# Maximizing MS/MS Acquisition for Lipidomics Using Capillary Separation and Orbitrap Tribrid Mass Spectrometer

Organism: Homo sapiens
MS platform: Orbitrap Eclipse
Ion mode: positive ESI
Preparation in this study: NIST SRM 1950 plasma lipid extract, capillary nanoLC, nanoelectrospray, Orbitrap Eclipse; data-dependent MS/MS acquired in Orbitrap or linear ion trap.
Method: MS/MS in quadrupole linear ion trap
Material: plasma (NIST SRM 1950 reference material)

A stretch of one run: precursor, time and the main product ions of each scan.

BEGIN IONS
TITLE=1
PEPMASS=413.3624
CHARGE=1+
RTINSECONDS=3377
395.2681 25
385.7880 47
385.3260 22
358.1720 28
357.6631 100
355.7111 45
354.9560 22
301.0861 96
265.2210 28
238.8640 23
188.9940 53
129.0810 40
111.0530 74
101.1190 43
85.0360 44
71.0110 88
58.9230 23
56.9560 34
END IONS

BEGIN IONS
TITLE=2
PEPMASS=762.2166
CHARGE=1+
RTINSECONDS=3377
643.1900 2
638.9940 2
612.3870 2
565.4050 3
472.8900 2
431.9741 2
431.2800 2
418.0550 2
361.9620 2
300.9880 5
299.0080 3
225.0490 2
222.0680 2
186.0880 10
184.9831 34
183.9850 100
167.0721 3
124.9551 6
END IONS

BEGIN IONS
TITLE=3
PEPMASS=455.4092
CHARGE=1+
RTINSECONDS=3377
437.8850 11
437.2680 34
412.6591 10
357.9561 27
355.9440 27
353.2420 11
337.9300 18
279.3140 11
231.2360 100
227.0981 12
213.1820 25
189.0721 15
167.0120 10
149.0710 30
143.1010 12
101.1310 12
70.9781 35
56.9810 41
END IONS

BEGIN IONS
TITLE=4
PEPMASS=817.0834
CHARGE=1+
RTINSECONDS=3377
705.0150 32
552.2320 41
551.8770 70
541.0160 24
525.9580 48
524.8260 42
509.6170 31
508.7431 24
483.8401 31
467.6771 37
441.8600 41
427.6651 31
399.6920 31
383.8300 100
383.4390 32
355.8750 41
185.0270 38
184.0260 91
END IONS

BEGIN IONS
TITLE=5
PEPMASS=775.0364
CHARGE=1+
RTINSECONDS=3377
715.0390 49
609.9410 19
605.0630 42
577.9570 60
541.8950 72
514.7180 24
514.0341 26
513.7330 29
509.8951 100
482.6700 33
467.8340 58
440.7260 38
425.7961 70
424.7750 23
399.8351 23
383.7050 41
315.3571 55
314.3200 31
END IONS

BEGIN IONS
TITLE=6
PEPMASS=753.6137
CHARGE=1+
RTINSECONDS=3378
737.6541 2
696.6340 2
550.8100 6
523.9490 2
493.6770 2
488.5370 1
474.0181 2
466.9030 3
424.7700 2
398.7071 1
383.0100 2
354.7100 2
339.0851 1
186.0590 8
185.1131 24
184.1110 100
124.9060 2
86.0430 5
END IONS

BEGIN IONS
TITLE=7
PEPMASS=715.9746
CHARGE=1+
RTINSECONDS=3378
607.0291 77
592.9130 23
579.9880 74
565.7960 31
564.8441 36
543.9010 55
522.7501 53
515.8571 63
512.2350 40
511.8410 97
484.9831 36
469.8531 71
468.8550 34
427.8950 100
400.7220 25
399.7380 31
386.0280 45
384.8101 43
END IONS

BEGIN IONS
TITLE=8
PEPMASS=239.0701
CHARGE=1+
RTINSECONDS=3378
221.0450 100
165.1331 8
162.9960 8
123.0860 15
119.1100 8
109.1421 12
104.9550 25
95.0970 11
91.0340 55
89.0031 21
83.1150 9
81.0820 10
72.9301 36
71.0840 10
68.9880 11
59.0540 8
57.0071 24
44.9050 31
END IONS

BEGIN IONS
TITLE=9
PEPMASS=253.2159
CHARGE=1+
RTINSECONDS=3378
235.0900 16
228.9050 39
225.0210 17
197.0940 81
179.0700 50
140.9931 64
137.1331 25
123.0920 34
121.1110 18
109.0940 33
98.9830 100
96.9990 15
95.0170 47
85.0290 15
81.1000 16
71.0010 25
69.0000 23
57.0650 79
END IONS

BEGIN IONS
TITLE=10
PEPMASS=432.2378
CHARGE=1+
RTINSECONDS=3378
413.9110 10
372.2720 4
362.1010 9
361.6980 7
360.9841 15
294.0610 4
243.1660 7
202.2581 5
176.8380 5
147.0890 6
135.0230 46
133.0830 8
128.8710 6
123.0860 5
119.0650 100
102.0401 8
98.9500 6
74.0130 7
END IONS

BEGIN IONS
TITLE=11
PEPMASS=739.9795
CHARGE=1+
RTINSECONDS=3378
617.8640 8
616.9830 6
578.7430 10
574.6560 6
570.3110 8
563.9160 6
536.0370 6
534.9730 23
527.6260 9
514.3820 7
507.5750 6
489.2941 6
480.4821 9
470.9930 9
450.7700 7
395.6561 8
185.0450 7
184.0910 100
END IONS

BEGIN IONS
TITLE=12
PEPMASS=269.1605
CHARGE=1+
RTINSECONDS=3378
213.0590 3
209.1530 2
185.2080 2
152.9200 4
125.0160 7
123.0211 2
111.1130 3
109.0360 2
98.9871 100
97.0701 5
95.0370 4
85.0670 3
83.1110 6
81.0970 5
71.0590 4
68.9981 4
57.0180 12
54.9510 25
END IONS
